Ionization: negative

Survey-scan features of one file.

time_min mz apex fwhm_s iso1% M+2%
16.96 467.334 4.1e1 4 - -
16.96 1103.849 3.9e1 4 - -
16.96 395.259 2.7e1 5 - -
16.96 1209.834 2.4e1 4 - -
16.96 114.936 1.7e1 3 - -
16.97 1281.943 3.0e1 8 - -
16.98 1219.773 2.2e1 5 - -
16.98 949.743 1.6e1 3 - -
16.98 136.890 1.3e1 2 - -
16.99 1092.847 5.1e1 4 - -
16.99 685.504 4.1e1 3 - -
16.99 1253.920 2.5e1 4 - -
17.00 685.384 5.7e1 2 - -
17.00 577.437 4.6e1 6 - -
17.00 1153.842 1.7e1 3 - -
17.00 890.670 1.7e1 3 - -
17.00 760.624 1.5e1 4 - -
17.02 919.683 3.7e1 7 - -
17.02 991.780 2.3e1 6 - -
17.03 1352.992 3.9e1 5 - -
17.03 1085.820 3.9e1 6 - -
17.03 995.780 3.6e1 4 - -
17.03 1339.981 3.5e1 4 - -
17.03 1064.744 3.1e1 12 - -
17.03 578.460 2.4e1 5 - -
17.03 1167.849 2.3e1 3 - -
17.03 1205.885 1.7e1 4 - -
17.04 845.618 6.0e1 3 - -
17.04 909.725 5.7e1 6 - -
17.04 1132.835 5.4e1 12 - -
17.04 1700.200 5.2e1 13 104 -
17.04 1117.834 5.2e1 12 - -
17.04 627.435 4.9e1 8 - -
17.04 1093.822 4.7e1 3 - -
17.04 1195.866 4.2e1 6 - -
17.04 1338.951 3.8e1 5 - -
17.04 1116.827 3.6e1 4 - -
17.04 712.508 3.5e1 3 - -
17.04 1078.783 3.3e1 4 - -
17.04 910.715 3.2e1 7 - -
17.04 900.686 2.7e1 3 - -
17.04 933.704 2.6e1 5 - -
17.04 409.276 2.1e1 4 - -
17.04 1313.944 1.8e1 3 - -
17.05 1101.826 6.0e1 15 88 -
17.05 1161.872 5.8e1 6 100 88
17.05 113.927 5.8e1 49 - -
17.05 993.781 5.5e1 5 - -
17.05 829.608 5.5e1 7 - -
17.05 985.780 5.3e1 5 - -
17.05 1049.773 5.2e1 7 - -
17.05 789.550 4.6e1 5 - -
17.05 1000.804 4.3e1 4 - -
17.05 943.681 4.0e1 4 - -
17.05 1210.879 3.9e1 5 - -
17.05 1176.883 3.6e1 5 - -
17.05 871.648 3.1e1 8 - -
17.05 1014.815 3.0e1 4 - -
17.05 1130.844 3.0e1 6 - -
17.05 978.759 2.8e1 6 - -
17.05 1152.863 2.5e1 5 - -
17.05 1324.960 2.4e1 6 - -
17.05 939.686 2.2e1 3 - -
17.05 1280.908 2.1e1 6 - -
17.05 167.879 1.8e1 5 - -
17.06 999.781 4.8e1 4 - -
17.06 1351.977 4.4e1 5 - -
17.06 1337.985 4.4e1 11 - -
17.06 1226.901 4.1e1 5 - -
17.06 1283.936 4.1e1 4 60 -
17.06 1063.770 4.0e1 6 - -
17.06 1210.894 3.8e1 6 - -
17.06 1297.932 3.7e1 9 - -
17.06 1311.962 3.2e1 8 - -
17.06 1179.822 2.8e1 5 - -
17.07 1142.847 4.8e1 9 90 -
17.07 1281.927 4.4e1 10 - -
17.07 1353.979 3.9e1 7 - -
17.07 1152.847 3.8e1 5 - -
17.07 918.670 3.3e1 4 - -
17.07 1009.767 2.7e1 6 - -
17.07 1158.833 2.7e1 7 - -
17.07 1270.920 2.6e1 7 - -
17.07 1252.835 2.6e1 6 - -
17.07 861.675 1.6e1 6 - -
17.07 1141.829 4.9e1 13 - -
17.07 686.505 2.5e1 4 - -
17.08 1211.873 3.4e1 6 - -
17.08 1177.857 2.2e1 3 - -
17.08 1059.780 1.7e1 6 - -
17.09 860.578 4.6e1 6 - -
17.09 994.774 2.8e1 3 - -
17.10 641.434 3.2e1 3 - -
17.10 1146.840 3.1e1 5 - -
17.10 905.630 2.2e1 3 - -
17.11 1035.758 4.1e1 6 - -
17.11 627.458 3.6e1 4 - -
17.11 1144.882 2.5e1 3 - -
17.11 1061.813 2.1e1 3 - -
17.11 136.891 2.1e1 4 - -
